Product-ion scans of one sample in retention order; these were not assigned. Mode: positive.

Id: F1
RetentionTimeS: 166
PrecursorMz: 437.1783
mz: [437.1796, 307.2519, 392.9019, 369.9405, 411.5046, 416.9446, 304.0820, 358.8510, 194.1065, 435.2068, 434.7087, 366.0729, 299.0464, 415.0773, 435.2451, 368.8962, 325.2260, 370.9441, 301.8718, 375.1687, 435.4742, 260.9082, 300.2798, 435.1462, 275.1161, 342.6713, 388.7980, 248.0821, 358.0446, 392.8585, 271.0150, 373.8400, 405.8879, 244.9666, 372.0796, 404.9141]
height: [100, 13, 11, 10, 10, 10, 10, 10, 10, 9, 9, 9, 8, 8, 8, 8, 8, 8, 7, 7, 7, 7, 7, 7, 7, 7, 7, 6, 6, 6, 6, 6, 6, 6, 6, 6]

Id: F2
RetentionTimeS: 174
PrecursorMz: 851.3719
mz: [437.1768, 438.1816, 439.1859, 812.2256, 693.2646, 713.8416, 436.8043, 455.1834, 622.7254, 647.7701, 436.4092, 440.8776, 194.7650, 303.8946, 332.1211, 486.7652, 437.0705, 832.3370, 647.8107, 681.3527, 798.6528, 692.7040, 361.2642, 633.8400, 649.7167, 735.1728, 437.2495, 776.6516, 158.9573]
height: [100, 28, 20, 6, 5, 5, 5, 5, 5, 5, 4, 4, 4, 4, 4, 4, 4, 4, 4, 4, 4, 4, 4, 4, 4, 4, 4, 4, 4]

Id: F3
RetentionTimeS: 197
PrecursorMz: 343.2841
mz: [240.2231, 241.2268, 222.0810, 165.1824, 301.0148, 266.8405, 236.0775, 97.1014, 183.1635, 240.8998, 295.8987, 297.0467, 63.0806, 230.0703, 123.1174, 315.3599, 119.0782, 281.0368, 105.0251, 234.0879, 290.8908, 126.9675, 242.9274, 267.9243, 282.9719, 333.1265, 257.9461, 230.7987]
height: [100, 17, 10, 9, 9, 8, 8, 8, 8, 8, 8, 8, 7, 7, 7, 7, 7, 7, 7, 7, 7, 6, 6, 6, 6, 6, 6, 6]

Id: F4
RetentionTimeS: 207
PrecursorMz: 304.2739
mz: [304.2745, 256.2547, 118.0849, 173.0657, 257.2697, 256.9402, 203.9108, 293.1151, 216.0782, 237.0755, 251.9117, 302.2671, 273.0304, 227.2327, 275.8890, 246.1392, 148.1881, 269.9250, 286.2792, 260.9163, 134.0978, 274.1167, 248.0664, 94.0911, 243.2346, 280.9033, 93.9772, 115.9377, 200.8727, 149.0738, 170.0029, 178.9936, 224.2245, 136.0338, 242.2083, 73.0016]
height: [100, 60, 12, 9, 9, 8, 8, 8, 7, 7, 7, 7, 7, 7, 7, 7, 7, 7, 7, 6, 6, 6, 6, 6, 6, 6, 6, 5, 5, 5, 5, 5, 5, 5, 5, 5]

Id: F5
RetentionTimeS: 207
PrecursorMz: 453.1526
mz: [453.1519, 451.1669, 383.9626, 387.7940, 325.9873, 251.0028, 392.0147, 395.8265, 416.8429, 399.9633, 413.3072, 438.3529, 332.8142, 175.0113, 416.3189, 421.1776, 377.8488, 430.3187]
height: [100, 9, 9, 8, 8, 7, 7, 7, 6, 6, 6, 6, 5, 5, 5, 5, 5, 5]

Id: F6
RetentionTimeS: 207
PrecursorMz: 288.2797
mz: [288.2808, 184.8454, 222.9033, 180.8249, 230.9257, 261.8992, 179.0042, 246.0778, 234.0910, 107.0829, 133.0603, 234.9444, 245.0818, 246.8954, 229.9438, 192.9661, 286.3018, 108.0841, 169.0364, 286.2186, 132.0132, 106.0884, 244.9105, 106.0228, 249.0780, 286.2668]
height: [100, 10, 10, 10, 10, 9, 8, 8, 8, 7, 7, 7, 7, 7, 7, 7, 7, 7, 7, 6, 6, 6, 6, 6, 5, 4]

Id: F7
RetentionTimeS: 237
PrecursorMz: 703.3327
mz: [437.1795, 438.1814, 439.1880, 294.0596, 614.1381, 669.8631, 594.7475, 603.4184, 397.3925, 643.0425, 534.2659, 290.1784, 122.0751, 135.0467, 436.9622, 233.0324, 292.3080, 172.1061, 557.4208, 346.9544, 219.1897, 244.7579, 534.9746, 475.9363, 621.0973, 440.1841, 541.3970, 308.9671, 334.7959, 666.3392, 345.0146, 436.7209]
height: [100, 43, 13, 7, 7, 6, 6, 6, 6, 6, 6, 5, 5, 5, 5, 5, 5, 5, 5, 5, 5, 5, 5, 5, 4, 4, 4, 4, 4, 4, 4, 4]

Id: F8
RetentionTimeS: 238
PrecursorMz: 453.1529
mz: [453.1519, 159.9978, 316.8424, 119.0789, 114.9860, 373.9591, 154.9975, 182.1010, 216.0453, 283.1192, 370.8597, 191.9669, 342.0746, 450.3344, 334.0934, 349.9489, 312.9681, 274.8784, 292.9855, 321.9858, 126.9653, 174.9823, 368.9076, 235.0505, 305.3257, 331.2040, 365.0074, 368.8655, 292.9106, 323.2260, 387.8645, 378.4602, 400.0189, 360.3568, 417.0135, 341.0226]
height: [100, 12, 12, 12, 10, 10, 9, 9, 9, 9, 8, 8, 8, 8, 7, 7, 7, 7, 7, 7, 7, 7, 7, 7, 7, 7, 7, 7, 6, 6, 6, 6, 6, 6, 6, 6]

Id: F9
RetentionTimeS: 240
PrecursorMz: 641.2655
mz: [434.1720, 434.6723, 300.1013, 233.0666, 435.1766, 166.0315, 435.6782, 367.1364, 437.1803, 119.0816, 436.1689, 641.2625, 242.0723, 236.0808, 368.1440, 301.1033]
height: [100, 64, 23, 20, 18, 12, 11, 8, 8, 5, 4, 4, 3, 3, 3, 3]

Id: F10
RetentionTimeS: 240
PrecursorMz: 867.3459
mz: [453.1521, 454.1530, 455.1511, 457.1294, 456.1625]
height: [100, 46, 12, 4, 3]

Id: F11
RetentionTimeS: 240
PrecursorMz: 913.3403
mz: [499.1474, 500.1510, 437.1761, 453.1434, 471.1519, 365.0869, 501.1507, 472.1584, 721.9789, 185.0039, 454.1450, 913.3424, 438.1660, 503.1393, 277.0656, 366.0766, 489.1528, 233.0384, 330.0315, 869.3319, 259.0555, 201.9856, 294.7357, 495.1493, 295.0790, 421.2592, 457.1556]
height: [100, 34, 17, 14, 11, 9, 8, 8, 8, 6, 6, 5, 5, 5, 5, 4, 4, 4, 4, 4, 3, 3, 3, 3, 3, 3, 3]

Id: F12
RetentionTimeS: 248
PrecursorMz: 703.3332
mz: [437.1805, 438.1810, 635.4342, 567.7305, 668.8847, 468.2951, 119.0854, 466.1828, 566.7587, 591.9454, 545.4891, 226.9507, 407.9151, 436.6960, 144.0550, 591.4419, 602.8466, 286.8384, 437.0371, 439.8584, 252.7685, 428.8089, 439.1788, 672.6992, 103.1085, 243.9521, 147.0612, 636.8046]
height: [100, 34, 11, 10, 10, 9, 9, 9, 9, 8, 8, 8, 8, 8, 7, 7, 7, 7, 7, 7, 7, 7, 7, 7, 7, 7, 6, 6]

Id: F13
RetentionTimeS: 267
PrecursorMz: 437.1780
mz: [437.1801, 230.9317, 296.3335, 271.8083, 384.8444, 283.8698, 289.1554, 305.8231, 339.3377, 290.8840, 365.3382, 387.4647, 307.0146, 272.8758, 276.9147, 359.1374, 371.9182, 378.8552, 417.8105, 350.8578, 375.1917, 406.9750, 218.8951, 253.0153, 274.8783, 323.2083, 419.8266, 274.0936, 322.8434, 98.9794, 233.0628, 258.8643, 342.3617, 382.8168, 178.0442, 185.0944]
height: [100, 13, 11, 11, 10, 10, 10, 9, 9, 9, 9, 9, 9, 8, 8, 8, 8, 8, 8, 8, 8, 8, 8, 8, 7, 7, 7, 7, 7, 7, 7, 7, 7, 7, 7, 7]

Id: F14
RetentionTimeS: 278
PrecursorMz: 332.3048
mz: [332.3045, 289.1444, 309.8878, 330.2867, 178.8178, 196.8871, 216.9414, 285.2899, 284.2802, 175.9234, 286.2926, 300.8835, 261.8959, 291.1114, 311.8775, 193.0715, 222.1729, 104.0646, 139.0165, 258.8450, 290.1472, 290.8856, 307.1471, 232.9230, 250.8893, 266.0478, 315.3068, 98.1061, 188.8280, 227.1846, 253.1863, 233.0814]
height: [100, 19, 9, 7, 6, 6, 6, 6, 6, 6, 6, 6, 5, 5, 5, 5, 5, 5, 5, 5, 5, 5, 5, 5, 4, 4, 4, 4, 4, 4, 4, 3]

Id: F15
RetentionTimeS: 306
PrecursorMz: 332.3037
mz: [289.1423, 233.0810, 291.1454, 290.1444, 330.2906, 307.2413, 276.8948, 298.8948, 309.0685, 234.0909, 139.0236, 270.9001, 299.8843, 124.9950, 136.9242, 307.1587, 231.0739, 284.2924, 288.8779, 246.0704, 289.7344, 119.0745, 290.8975, 309.8983, 223.0875, 314.1275, 133.9526, 211.8678, 294.8997, 248.1886, 292.1582, 161.1048, 229.0061, 235.1279, 249.0537]
height: [100, 13, 12, 11, 9, 8, 8, 7, 7, 7, 7, 7, 7, 6, 6, 6, 6, 6, 6, 5, 5, 5, 5, 5, 5, 5, 5, 5, 5, 5, 5, 5, 5, 4, 4]

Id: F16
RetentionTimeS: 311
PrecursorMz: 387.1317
mz: [289.1424, 122.0780, 233.0892, 290.1436, 251.9243, 307.1498, 290.8873, 74.9530, 133.0695, 308.1600, 364.8248, 226.9087, 375.1608, 217.9303, 205.0462, 291.8929, 232.9990, 238.9422, 122.0530, 298.1830, 177.0179, 328.8610, 353.3525, 190.8545, 228.9700, 385.2700, 162.0288]
height: [100, 13, 12, 8, 8, 8, 7, 7, 7, 7, 7, 7, 7, 6, 6, 6, 6, 6, 6, 6, 6, 6, 6, 6, 5, 5, 5]

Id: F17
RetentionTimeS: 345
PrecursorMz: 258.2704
mz: [258.2710, 144.0575, 216.9224, 198.9180, 254.9427, 234.9328, 208.9749, 220.0243, 207.0747, 224.0784, 173.9307, 197.9217, 170.8238, 229.0934, 93.0629, 221.8792, 199.9200, 234.2949, 217.0175, 193.9602, 205.0035, 216.0160, 119.0332, 214.9117, 160.9811, 240.2622, 149.0591, 194.8565, 162.9085, 234.8100, 253.9469]
height: [100, 17, 6, 6, 5, 4, 4, 4, 4, 4, 4, 3, 3, 3, 3, 3, 3, 3, 3, 3, 3, 3, 3, 3, 3, 3, 3, 3, 2, 2, 2]

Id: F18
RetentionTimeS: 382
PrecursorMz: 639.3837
mz: [639.3904, 301.1372, 422.7636, 577.7371, 579.2258, 213.1036, 277.1796, 606.1933, 235.1639, 321.1219, 174.2274, 112.0448, 122.0728, 518.7845, 159.0927, 301.1178, 331.1640, 456.8065, 432.7619, 499.7733, 524.2477, 554.2861, 571.9728, 87.1001, 532.2480, 617.2440, 509.7849, 176.0131, 301.1317, 445.7759, 458.8250, 364.1331, 460.9377, 537.2646, 563.9948, 427.8613]
height: [100, 12, 9, 9, 9, 9, 8, 8, 8, 7, 7, 7, 7, 7, 7, 7, 7, 7, 6, 6, 6, 6, 6, 6, 6, 6, 6, 6, 6, 6, 6, 6, 6, 6, 6, 6]

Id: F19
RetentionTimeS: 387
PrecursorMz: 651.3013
mz: [337.1451, 338.1441, 339.1515, 335.1147, 649.4230, 319.8607, 459.8018, 222.8526, 466.0923, 458.8094, 537.3015, 649.1126, 579.0247, 199.1640, 647.3188, 428.8417, 388.8723, 543.3248, 140.9592, 355.1559, 634.6414, 240.9892, 321.6643, 470.4507, 90.9932, 371.1546, 335.1672, 337.7958, 426.8245, 332.2333, 381.3344, 390.9197, 457.8279, 285.9895, 336.0131, 336.1032]
height: [100, 32, 14, 11, 9, 7, 7, 6, 6, 6, 6, 6, 6, 6, 6, 5, 5, 5, 5, 5, 5, 5, 5, 5, 5, 5, 5, 5, 5, 5, 5, 5, 5, 4, 4, 4]

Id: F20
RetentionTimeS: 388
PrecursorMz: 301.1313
mz: [301.1310, 258.2689, 239.7735, 229.0392, 214.0634, 247.9722, 265.2497, 270.0948, 229.2229, 167.1165, 248.9353, 230.1278, 163.0177, 275.0993, 299.2010, 194.0988, 256.1017, 242.8962, 281.2268, 121.0962, 206.0906, 230.9195, 257.0389, 107.9475, 126.8329, 194.9003, 283.2061, 123.0732, 208.8052, 133.0947, 245.0651, 288.0463, 245.9330, 282.8880, 279.1313, 196.1115]
height: [100, 16, 8, 7, 7, 7, 7, 7, 7, 7, 7, 6, 6, 6, 6, 6, 6, 6, 6, 6, 6, 6, 6, 5, 5, 5, 5, 5, 5, 5, 5, 5, 5, 5, 5, 5]

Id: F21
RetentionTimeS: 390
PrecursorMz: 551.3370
mz: [551.3386, 479.2490, 276.1038, 388.3347, 478.2269, 111.0401, 219.1130, 289.1349, 454.3044, 473.1829, 482.3007, 271.9362, 156.0683, 522.4538, 548.8174, 305.1586, 375.8742, 383.3386, 199.0895, 371.1623, 517.4572, 119.0288, 246.1359, 437.2158, 149.0153, 284.8597, 379.1107, 473.3301, 98.9773, 234.8862, 484.7821, 487.9291, 411.0804, 217.0585, 238.7576, 351.7007]
height: [100, 10, 9, 9, 9, 8, 8, 8, 8, 8, 8, 8, 8, 8, 8, 7, 7, 7, 7, 7, 7, 7, 7, 7, 7, 7, 7, 7, 7, 7, 7, 7, 7, 6, 6, 6]

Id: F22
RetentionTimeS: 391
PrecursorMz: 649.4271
mz: [337.1451, 649.4204, 338.1451, 335.1162, 534.8040, 334.1478, 488.8087, 518.7709, 307.3842, 378.1696, 297.1528, 420.3118, 304.3664, 337.2071, 360.0090, 463.7835, 469.2903, 491.7481, 219.1130, 184.1208, 572.2346, 278.8587, 371.1431, 355.1391, 584.7954, 629.1282, 435.7979, 422.2890, 538.3030, 171.1048, 535.7433, 337.6557]
height: [100, 33, 22, 13, 10, 10, 9, 8, 8, 8, 8, 8, 7, 7, 7, 7, 7, 7, 7, 7, 7, 7, 7, 6, 6, 6, 6, 6, 6, 6, 6, 5]

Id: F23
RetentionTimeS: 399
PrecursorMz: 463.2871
mz: [463.2875, 127.0316, 199.0910, 341.8499, 377.1751, 410.8828, 415.0121, 221.9147, 350.8241, 171.0583, 112.0427, 379.9987, 188.0629, 301.1389, 355.9160, 361.8542, 426.2778, 391.8253, 105.0658, 111.0374, 326.3609, 441.0945, 461.3180, 189.0686, 247.0892, 105.0291, 145.0192, 218.0860, 312.8517, 374.8524, 219.0911, 335.8380, 156.0722, 186.0724, 215.0955, 351.1970]
height: [100, 12, 12, 9, 9, 9, 9, 8, 8, 8, 8, 8, 7, 7, 7, 7, 7, 7, 7, 7, 7, 7, 7, 7, 7, 7, 7, 6, 6, 6, 6, 6, 6, 6, 6, 6]

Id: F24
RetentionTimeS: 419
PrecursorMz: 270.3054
mz: [270.3062, 257.0357, 125.0928, 179.9880, 208.9720, 247.0954, 117.9327, 133.8696, 100.9933, 158.9521, 255.2933, 156.9660, 184.0290, 155.0841, 260.0374, 138.9555, 223.7389, 126.8284, 238.0016, 181.1139, 268.2988, 241.8303, 255.1057, 110.0148, 119.0788, 149.1271, 249.0986, 256.9974]
height: [100, 10, 8, 8, 7, 7, 7, 7, 7, 7, 6, 6, 6, 6, 6, 6, 6, 5, 5, 5, 5, 5, 5, 5, 5, 5, 5, 5]

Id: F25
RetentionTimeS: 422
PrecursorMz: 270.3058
mz: [270.3057, 236.0773, 106.0637, 111.0757, 138.9625, 229.0663, 115.0265, 242.8962, 171.0397, 135.0697, 215.9311, 226.9176, 158.9606, 268.1098, 197.9972, 237.9740, 254.9023, 225.2537, 156.9686, 212.9206, 134.9402, 153.8745, 186.0649, 82.9691]
height: [100, 4, 4, 4, 4, 3, 3, 3, 3, 3, 3, 3, 3, 3, 3, 3, 3, 3, 2, 2, 2, 2, 2, 2]

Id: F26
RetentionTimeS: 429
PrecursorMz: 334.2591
mz: [334.2594, 301.2840, 319.2898, 299.8900, 230.9165, 281.2601, 286.8416, 319.3376, 302.9341, 196.1560, 307.0388, 323.0507, 133.0993, 292.7299, 295.9429, 99.0229, 332.3261, 110.8766, 167.9589, 235.1456, 250.9269, 252.2275, 331.8669, 309.9928, 172.0303, 311.8668, 122.0772, 209.2454, 220.9226, 289.1180, 137.1245, 105.0719, 170.1429, 295.9053, 165.8505, 258.8865]
height: [100, 18, 15, 13, 12, 12, 12, 11, 11, 11, 10, 10, 10, 10, 10, 10, 10, 9, 9, 9, 9, 9, 9, 9, 9, 9, 9, 9, 9, 9, 8, 8, 8, 8, 8, 7]

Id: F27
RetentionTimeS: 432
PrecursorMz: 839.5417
mz: [839.5424, 605.7082, 634.2102, 144.0582, 363.2146, 655.6447, 710.6363, 584.7665, 650.4468, 618.4956, 580.2513, 598.6948, 638.7141, 719.7128, 723.4070, 133.0786, 731.6525, 217.9978, 439.4116, 721.6202, 772.7344, 818.5956, 507.7961, 624.0217, 656.8320, 763.0499, 374.2437, 539.7169, 540.5125, 510.5242, 527.7166, 611.1426, 670.3624, 707.4583, 458.7908, 675.1166]
height: [100, 8, 8, 7, 7, 7, 7, 7, 7, 7, 6, 6, 6, 6, 6, 6, 6, 6, 6, 6, 6, 6, 6, 6, 6, 6, 6, 6, 6, 6, 6, 6, 6, 6, 5, 5]

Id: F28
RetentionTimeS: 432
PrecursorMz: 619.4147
mz: [619.4125, 459.3068, 302.2382, 144.0582, 325.8038, 269.9967, 451.2975, 131.0795, 309.1923, 541.1281, 614.6064, 282.9114, 446.3854, 552.1888, 263.1147, 293.1591, 411.8313, 338.1540, 356.8853, 463.2736, 500.8238, 337.1432]
height: [100, 9, 8, 8, 8, 8, 8, 7, 7, 7, 7, 6, 6, 6, 6, 6, 6, 6, 5, 5, 5, 5]

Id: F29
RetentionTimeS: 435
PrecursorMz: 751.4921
mz: [751.4923, 475.2589, 537.1077, 469.7430, 311.8773, 437.1700, 462.8581, 607.2472, 749.0734, 615.3713, 543.0279, 595.9368, 603.2469, 633.6840, 438.1651, 277.0669, 586.7125, 596.2527, 404.1611, 516.7873, 529.2997, 226.1597, 622.7050, 637.7135, 133.9801, 158.9597, 467.2445, 605.7523, 641.7053, 710.3145, 744.1790, 369.0870, 659.1912]
height: [100, 13, 7, 6, 6, 6, 6, 5, 5, 5, 5, 5, 5, 5, 5, 5, 5, 5, 5, 5, 5, 4, 4, 4, 4, 4, 4, 4, 4, 4, 4, 4, 4]

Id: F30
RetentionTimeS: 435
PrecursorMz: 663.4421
mz: [663.4445, 350.1738, 349.1643, 337.1473, 179.0733, 347.1285, 351.1708, 347.7703, 471.4527, 338.1433, 348.2938, 497.4445, 504.8002, 215.0984, 607.3894, 578.7516, 607.2031, 469.4713, 556.6125, 632.0368, 353.1204, 457.4788, 622.8887, 207.1004, 319.2258, 377.3108, 477.3177, 650.3859, 495.2318]
height: [100, 18, 13, 11, 10, 9, 9, 9, 8, 8, 8, 7, 7, 7, 7, 7, 7, 7, 7, 7, 7, 7, 7, 7, 6, 6, 6, 6, 5]

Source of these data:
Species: Pseudomonas aeruginosa and Staphylococcus aureus
Acquired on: maXis
Study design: Ethyl acetate extracts of a Pseudomonas aeruginosa cystic fibrosis isolate and Staphylococcus aureus JE2 or its agrC mutant were compared in monoculture and in pairwise interaction. The design asks how co-culture and the S. aureus agr system change the secreted metabolome.
Preparation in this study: Ethyl acetate extraction of cultures; LC-MS on a maXis qTOF instrument.
This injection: treatment: co-culture; genotype: agrC mutant (S. aureus); extract: ethyl acetate
Dataset: Extractions of P. aeruginosa CF and S. aureus JE2 interactions
MassIVE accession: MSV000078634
